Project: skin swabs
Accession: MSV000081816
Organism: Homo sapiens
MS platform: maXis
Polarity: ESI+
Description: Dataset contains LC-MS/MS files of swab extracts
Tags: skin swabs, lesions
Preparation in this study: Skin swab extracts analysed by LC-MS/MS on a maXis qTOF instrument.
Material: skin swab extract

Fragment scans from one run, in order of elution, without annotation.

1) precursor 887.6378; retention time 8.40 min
**15–50 %** 628.6234 206.1624 117.0900 269.2473 395.9150
**> 50 %** 885.6177 883.6198 385.3829 265.1704 310.1966

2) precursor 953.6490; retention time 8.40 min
**> 50 %** 951.6260 865.6280 174.1532 547.2656 642.9331 257.0755 134.0911 331.2360 637.3853 951.7081

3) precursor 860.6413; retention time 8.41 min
**> 50 %** 89.0598 133.0863 858.6367 250.1989 309.1918 858.8140 717.4417 740.4556 552.3132 843.6329

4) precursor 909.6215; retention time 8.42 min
**15–50 %** 267.9070 905.9468
**> 50 %** 907.5890 889.5812 824.5802 907.6462 671.3594 792.1888 826.4872 820.8453

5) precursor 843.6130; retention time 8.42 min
**15–50 %** 429.3921 353.2166 841.6273 341.3379 228.1285 221.1401 823.3616 380.1729 200.0188
**> 50 %** 133.0852

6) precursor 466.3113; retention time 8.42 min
**> 50 %** 101.0624 250.0828 231.0496 298.3555 228.1212 464.4782 117.0881 210.0223 423.3050 214.2473

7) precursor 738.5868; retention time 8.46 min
**4–15 %** 217.1811 145.1478
**15–50 %** 736.5492 433.3501 734.5477 289.2397 721.5829 361.2944
**> 50 %** 145.1220 735.5595

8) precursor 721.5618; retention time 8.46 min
**4–15 %** 591.3814 115.1135 271.1354 163.1289 341.3310 449.2616 269.8952
**15–50 %** 361.2986 146.1253
**> 50 %** 145.1200

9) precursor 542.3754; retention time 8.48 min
**15–50 %** 115.1115 371.2392 289.2380 81.0315 243.1734 175.1354 185.1301 214.1555
**> 50 %** 173.1524 117.0922

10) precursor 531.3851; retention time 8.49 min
**4–15 %** 232.2012 417.2531 469.7933
**15–50 %** 233.1765 291.2195 531.3803
**> 50 %** 175.1321 173.1527 117.0929 115.1110

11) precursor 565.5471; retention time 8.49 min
**4–15 %** 284.2849 281.2968 228.1191
**15–50 %** 311.3173 327.3348 309.3246 283.2881 312.3241
**> 50 %** 310.3112 282.2781

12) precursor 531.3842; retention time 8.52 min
**4–15 %** 118.0925 232.2089 176.1325 234.1806
**15–50 %** 173.1570 174.1548
**> 50 %** 175.1346 117.0910 233.1762 115.1117

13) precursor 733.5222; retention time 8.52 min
**≤ 4 %** 175.1297 731.3433 117.0917 729.5793 677.5532 731.6685 731.8405 89.0596
**4–15 %** 431.2620
**> 50 %** 731.5264

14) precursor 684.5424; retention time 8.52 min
**4–15 %** 133.0878 262.2293 127.1491 309.2032 117.0889
**15–50 %** 319.2670 320.2654 175.1308 193.1211
**> 50 %** 261.2195

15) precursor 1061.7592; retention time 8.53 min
**4–15 %** 524.3885 289.2063
**15–50 %** 289.2403 174.1591 347.2762 117.0908 233.1812
**> 50 %** 173.1539 115.1107 231.1958

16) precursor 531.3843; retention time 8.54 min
**4–15 %** 99.0825 523.3689 115.0700
**15–50 %** 175.1334 233.1749 173.1541 349.2560 291.2171
**> 50 %** 117.0905 115.1106

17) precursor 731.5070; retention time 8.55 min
**> 50 %** 728.5548 729.5112 728.4951 728.9952 233.1768 451.3398 347.1956 668.3878 305.2454 270.1230

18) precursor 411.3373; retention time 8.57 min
**15–50 %** 392.3976 250.9806 94.0718 329.2087 376.3936
**> 50 %** 190.9007 131.1075 394.4067 95.0829 98.9812

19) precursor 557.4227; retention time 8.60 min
**15–50 %** 246.8623 555.4231 555.8802
**> 50 %** 246.8341 257.2105 554.3981 554.5045 176.9613 353.2247 554.4328

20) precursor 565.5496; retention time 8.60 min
**4–15 %** 309.3270 299.3098 328.3456 485.3826
**15–50 %** 327.3344 311.3095 281.2984 283.2823
**> 50 %** 310.3097 282.2782

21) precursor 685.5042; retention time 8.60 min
**4–15 %** 256.1157
**15–50 %** 319.2618 320.2650 377.3003 193.1201 683.5071 163.1131 683.5450 682.5457
**> 50 %** 261.2207

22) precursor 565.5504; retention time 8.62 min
**4–15 %** 327.3307 328.3450 298.3512
**15–50 %** 283.2835 299.3082 311.3129 281.2963 309.3245
**> 50 %** 310.3087 282.2801

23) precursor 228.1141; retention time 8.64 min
**15–50 %** 226.2210 210.1080 186.9771 170.0824 101.9662 173.0698 175.1446
**> 50 %** 182.9561 129.9731 176.0009

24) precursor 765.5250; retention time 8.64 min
**15–50 %** 350.2557
**> 50 %** 231.1948 117.0894 175.1319 173.1541 233.1737 762.5706 115.1119 287.1400 215.0967

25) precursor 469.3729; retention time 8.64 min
**> 50 %** 270.2355 153.0438 265.8983 467.2491 279.8236 466.5351 421.7445 429.8706 467.3855 467.4594

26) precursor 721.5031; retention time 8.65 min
**> 50 %** 718.4360 660.1095 635.4247 264.8572 612.4247 101.0570 357.1909 317.1960 257.1050 287.1461

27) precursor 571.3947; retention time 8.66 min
**15–50 %** 115.1106 117.0903 81.0300 231.1942 175.1329 174.1566 347.2766 243.1743 289.2398
**> 50 %** 173.1528

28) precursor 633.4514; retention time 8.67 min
**> 50 %** 171.1413 119.0818 439.2800 489.1006 630.9329 286.2388 287.1460 296.7956 549.3701 547.3807

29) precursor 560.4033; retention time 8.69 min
**4–15 %** 231.1913 234.1779 101.0927
**15–50 %** 291.2181 115.0750
**> 50 %** 173.1526 117.0913 175.1321 115.1112 233.1748

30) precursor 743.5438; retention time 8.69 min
**4–15 %** 435.3449 551.4285 321.2705 320.2635
**15–50 %** 319.2615 743.5542 377.3015 117.0885 493.3905
**> 50 %** 261.2205

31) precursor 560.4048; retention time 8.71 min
**4–15 %** 101.0954 291.2165 349.2556 407.2924 231.1579
**15–50 %** 175.1323 173.1526
**> 50 %** 117.0906 115.1127 233.1732

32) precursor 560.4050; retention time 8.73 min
**4–15 %** 291.2187 349.2595 231.1915
**15–50 %** 233.1721 176.1357 557.4280
**> 50 %** 175.1327 173.1529 115.1111 117.0902

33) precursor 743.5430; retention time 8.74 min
**4–15 %** 262.2354 193.1244 493.3943 309.2028
**15–50 %** 320.2655 377.3068 743.5463 741.5374
**> 50 %** 261.2212 319.2663

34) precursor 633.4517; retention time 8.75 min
**> 50 %** 155.0690 233.1763 553.2944 85.1014 214.0851 575.4047 175.1282 561.3765 630.6749 131.0678

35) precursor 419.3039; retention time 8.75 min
**15–50 %** 228.1192 127.0357 150.0240 244.0653 267.2088 220.9745 374.8913 333.2751
**> 50 %** 149.0246 127.1466

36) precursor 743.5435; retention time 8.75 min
**15–50 %** 228.1181 191.1362 235.1720 228.2453
**> 50 %** 319.2612 261.2262 175.1326 262.2215 115.0747 577.4312

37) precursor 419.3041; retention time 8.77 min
**4–15 %** 167.0337 86.1056 80.9459 168.0365 126.1389
**15–50 %** 85.1031 275.1614 417.3182
**> 50 %** 149.0237 127.1501

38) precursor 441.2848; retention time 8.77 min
**> 50 %** 374.9286 280.7889 255.1050 261.9605 245.0741 231.0452 213.1572 315.1514 107.0871 303.8334

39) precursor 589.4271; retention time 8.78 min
**15–50 %** 131.1070 233.1731 333.1068 448.8803 292.2342 256.8151 565.9918 517.3315
**> 50 %** 587.5421 587.5741

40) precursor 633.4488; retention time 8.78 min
**> 50 %** 630.9755 161.1226 266.1821 377.1725 291.2138 473.3066 169.1951 425.9984 631.4448 547.3782

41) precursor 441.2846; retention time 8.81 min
**15–50 %** 426.3662 411.8713 380.9960
**> 50 %** 110.1335 243.8851 240.8780 265.0665 315.1632 344.9756 324.1063

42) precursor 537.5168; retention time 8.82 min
**≤ 4 %** 274.7983 489.8135 254.2494
**4–15 %** 273.7948 300.3026 490.8009
**15–50 %** 283.2809 281.2927 299.2997
**> 50 %** 282.2778

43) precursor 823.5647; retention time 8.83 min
**15–50 %** 737.4699 309.0511 751.4973 262.2248 791.5333
**> 50 %** 820.6508 227.1982 821.6205 819.6406 331.2501

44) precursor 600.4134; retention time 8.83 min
**15–50 %** 231.1954 159.1384 233.1748 243.1773
**> 50 %** 115.1091 173.1527 214.1535 117.0912 81.0297 429.2824

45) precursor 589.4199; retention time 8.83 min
**4–15 %** 117.1129 173.1158
**15–50 %** 175.1326 233.1705 587.5414 291.2144 101.0952
**> 50 %** 117.0899 115.1103 173.1527

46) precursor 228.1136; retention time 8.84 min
**15–50 %** 186.1161
**> 50 %** 156.9771

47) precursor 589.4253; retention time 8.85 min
**4–15 %** 407.2991 231.1962 115.0751 101.0971
**15–50 %** 233.1756 587.5482
**> 50 %** 117.0904 175.1337 115.1127 173.1525

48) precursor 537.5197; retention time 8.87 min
**≤ 4 %** 300.3120 471.7905 284.2867
**4–15 %** 299.3045
**15–50 %** 281.2950 283.2816
**> 50 %** 282.2788

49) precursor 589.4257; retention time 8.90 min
**4–15 %** 174.1543
**15–50 %** 233.1746 291.2202 349.2558 115.0745 101.0984
**> 50 %** 117.0902 175.1321 173.1523 115.1128

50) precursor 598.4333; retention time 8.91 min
**15–50 %** 117.0913 175.1331 231.1946 101.0953 347.2765 233.1771 243.1737 311.2163
**> 50 %** 173.1525 115.1122

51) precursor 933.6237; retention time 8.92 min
**15–50 %** 173.1283 212.1427 177.1089 467.7856 666.9570 734.5331
**> 50 %** 559.5264 228.1186 931.2544 263.1355

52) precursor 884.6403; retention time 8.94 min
**4–15 %** 882.6325 228.2056 228.1160 852.5727 175.1314 560.5406 271.2293 644.3987
**15–50 %** 881.6444
**> 50 %** 227.1982

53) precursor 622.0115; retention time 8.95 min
**15–50 %** 291.2212 233.1838 619.4831 619.5295 394.9782 174.1598 331.9592 115.0736
**> 50 %** 480.3730 479.3667

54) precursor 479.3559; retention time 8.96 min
**> 50 %** 270.3202 406.1885 461.3864 98.9826 477.2811 83.0850 256.2990 298.3384 257.2080 224.1207

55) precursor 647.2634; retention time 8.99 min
**4–15 %** 480.3780 175.1339 195.1488 233.1808 389.2607 297.2772 133.0882 287.0302 506.8932
**> 50 %** 479.3723

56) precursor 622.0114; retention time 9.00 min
**15–50 %** 233.1767 619.5281 480.3673 177.1407 619.9274 98.9892 436.4850
**> 50 %** 115.1135 117.0878 175.1332

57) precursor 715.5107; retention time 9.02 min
**15–50 %** 603.8973 713.5128
**> 50 %** 714.0011 479.3706 640.4483 666.7995 711.5949 220.1706 256.1221 537.5195

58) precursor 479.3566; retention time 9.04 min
**15–50 %** 346.9335 229.2118 363.3134 384.2958 197.0828 374.3127
**> 50 %** 98.9828 135.1185 477.4026 434.0128

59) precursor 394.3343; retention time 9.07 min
**4–15 %** 269.1953
**15–50 %** 323.2577 392.2182 337.9613 107.9663 281.2217 392.3119 190.8987
**> 50 %** 228.1213

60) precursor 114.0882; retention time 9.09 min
**4–15 %** 97.0624
**> 50 %** 114.0916

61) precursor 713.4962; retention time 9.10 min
**4–15 %** 692.6523 513.3380 709.4761 640.4492 343.3194 118.0934 124.0710 99.0874 185.1157
**> 50 %** 711.5191

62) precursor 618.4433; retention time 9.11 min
**4–15 %** 465.3356
**15–50 %** 173.1548 115.1117 233.1716 115.0764 291.2167 231.1952 118.0934
**> 50 %** 117.0906 175.1337

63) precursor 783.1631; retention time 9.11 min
**≤ 4 %** 441.3274 173.1547 256.1141 184.0727 780.4909
**4–15 %** 228.0367 300.0704 373.1194 781.4994
**> 50 %** 781.1855

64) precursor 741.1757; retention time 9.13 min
**15–50 %** 299.0566 359.0408 344.9753 505.0999 301.0587
**> 50 %** 281.0531 503.1005 429.0879 355.0689 239.0907

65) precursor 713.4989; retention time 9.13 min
**4–15 %** 640.4683 270.9189 509.9535 417.2727 498.0688 710.4397 157.0932 426.9737
**15–50 %** 297.2039
**> 50 %** 711.5113

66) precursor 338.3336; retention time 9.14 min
**> 50 %** 128.1032 254.2450 321.3197 278.9633 209.1107 296.0282 93.0704 228.1165 226.2183 168.0677

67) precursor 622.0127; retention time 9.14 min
**15–50 %** 323.2116 95.0853 441.2946 289.2252
**> 50 %** 117.0899 619.5306 309.9539 115.1079 173.1516 228.1244

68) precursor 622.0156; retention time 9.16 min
**> 50 %** 619.5143 175.1351 173.1577 282.2813 413.9801 227.9246 618.9335 351.9683 577.4921 226.8800

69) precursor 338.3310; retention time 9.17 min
**> 50 %** 133.0699 336.3199 321.3094 97.0624 107.0674 111.0822 184.9980 156.1376 135.1192 114.0915

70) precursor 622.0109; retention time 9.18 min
**> 50 %** 619.5268 619.9601 560.3018 190.9729 115.1089 454.9513 190.9056 393.9688 445.3855 493.3576

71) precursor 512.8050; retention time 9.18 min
**15–50 %** 393.3063 469.7984 510.4227 262.0133 233.7985 420.0798 490.8120 509.5573
**> 50 %** 510.5802 509.5956

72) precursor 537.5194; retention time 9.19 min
**15–50 %** 453.7835 381.8008 318.7895 283.2845 289.7852 228.1211 408.7880
**> 50 %** 489.8076 282.2789 471.7962

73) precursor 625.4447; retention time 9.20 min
**15–50 %** 460.1135 616.4558 271.2173 85.0998 256.0533
**> 50 %** 622.0278 307.1444 623.5311 585.0641 190.9030

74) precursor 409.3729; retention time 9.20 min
**15–50 %** 247.9311 133.0896 173.1374
**> 50 %** 407.3414 175.1384 187.1458 96.0928 151.1484 146.9153 305.1433

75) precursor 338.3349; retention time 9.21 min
**> 50 %** 109.1021 321.3182 150.0776 272.9072 87.0576 192.0924 80.9504 146.0739 297.9319 168.0627

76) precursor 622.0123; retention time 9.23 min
**> 50 %** 619.4417 309.2052 436.9731 354.9586 176.1171 455.9822 229.1198 395.9713 135.0165 311.8596

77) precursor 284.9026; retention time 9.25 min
**15–50 %** 263.9023 244.8799 116.9735 262.9056 230.8659 240.2299 250.2234
**> 50 %** 233.8985 243.8787 245.8847

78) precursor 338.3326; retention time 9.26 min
**15–50 %** 156.1401
**> 50 %** 128.1123 303.2988 265.2635 322.0977 142.1183 107.0831 207.0987 237.2225 168.1153

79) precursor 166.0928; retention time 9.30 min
**15–50 %** 120.0561
**> 50 %** 80.9488 150.0670

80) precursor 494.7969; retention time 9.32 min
**15–50 %** 377.8247 490.8672 408.7895 173.1318 472.7976
**> 50 %** 318.7917 489.8031 471.7927 266.2175 98.9803

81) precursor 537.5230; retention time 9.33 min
**15–50 %** 318.7937 283.2818 408.7891 471.7950 397.7846 472.7900 363.7834 334.8238
**> 50 %** 282.2797 489.8080

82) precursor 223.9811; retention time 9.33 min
**15–50 %** 165.1663 223.9844 200.9707 137.9627 180.0614 155.9731 159.9489 141.9379 184.9514
**> 50 %** 182.9627

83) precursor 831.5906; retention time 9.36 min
**> 50 %** 829.6139 359.2741 228.1322 232.9802 800.5504 748.5023 193.1482 170.0954 239.1633 589.5549

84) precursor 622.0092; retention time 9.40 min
**> 50 %** 507.4064 408.9083 539.9628 393.9731 269.9286 582.3101 540.0082 468.4150 508.4026 476.9682

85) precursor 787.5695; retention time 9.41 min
**15–50 %** 227.1989 663.4417 234.1661 126.0719 587.4169 133.0865 666.5350 226.1003 498.0667
**> 50 %** 125.0810

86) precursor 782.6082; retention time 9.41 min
**15–50 %** 690.6229 342.2063 117.0905 735.5250 396.2548 165.1247 150.1022
**> 50 %** 227.1981 698.4879 698.9962

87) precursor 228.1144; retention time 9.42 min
**15–50 %** 200.9732 186.9606 190.0879 100.1138
**> 50 %** 228.1180

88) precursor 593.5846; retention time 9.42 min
**4–15 %** 309.3256 590.0606 281.0507 277.2224 572.0105 397.3126 199.1536
**15–50 %** 311.3105 327.3391
**> 50 %** 310.3107

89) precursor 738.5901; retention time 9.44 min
**4–15 %** 736.5375 433.3050 335.9634 735.5468 239.0923 721.5935 202.0978 101.0955
**15–50 %** 228.2022
**> 50 %** 227.1992

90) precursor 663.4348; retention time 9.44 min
**15–50 %** 607.3914 383.1429 608.3920 327.0770 661.4481 552.3341 496.2856
**> 50 %** 495.2635 551.3295 439.2030

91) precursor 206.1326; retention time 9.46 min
**4–15 %** 170.1190 182.9573 106.0653
**15–50 %** 149.0724 191.1122 102.0519 124.0733 113.0580 182.9806
**> 50 %** 188.1262

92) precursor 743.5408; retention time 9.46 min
**> 50 %** 99.0816 739.4867 741.5356 266.9991 365.1423 278.2811 323.2539 337.7044 741.1530 239.0953

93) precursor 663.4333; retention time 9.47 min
**15–50 %** 552.3206 383.1420 607.3855 440.2107 251.0472 496.2663 608.3885
**> 50 %** 495.2635 551.3287 439.2014

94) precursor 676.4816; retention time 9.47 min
**15–50 %** 231.1944 227.1956 115.0769 159.1346
**> 50 %** 173.1517 175.1328 117.0902 115.1117 233.1715 507.4008

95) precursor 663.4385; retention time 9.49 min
**15–50 %** 280.2623 608.3951 327.0745 552.3299 607.3759 631.4633
**> 50 %** 551.3298 495.2665 383.1360 439.2005

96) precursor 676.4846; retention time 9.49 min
**15–50 %** 227.2010 173.1526 231.1922 101.0947 228.2066 291.2289
**> 50 %** 117.0918 175.1319 115.1118 233.1769

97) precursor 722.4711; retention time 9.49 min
**15–50 %** 551.3113 495.2611 664.4628 439.2057 608.3893 371.2365 719.1573 665.4639
**> 50 %** 663.4492 685.4294

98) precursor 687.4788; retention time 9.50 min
**4–15 %** 289.2383
**15–50 %** 115.1116 231.1943 117.0898 272.1983 347.2749 214.1552 101.0976 174.1562
**> 50 %** 173.1538

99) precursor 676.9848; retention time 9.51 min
**15–50 %** 173.1507 349.2586 231.1957 233.1714 101.0952 407.2910 158.1178
**> 50 %** 175.1318 115.1121 117.0927

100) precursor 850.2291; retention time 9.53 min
**15–50 %** 356.0674 281.0512 357.0677 372.1065 299.0602 373.0957
**> 50 %** 355.0672 371.1015 267.0008 445.1208
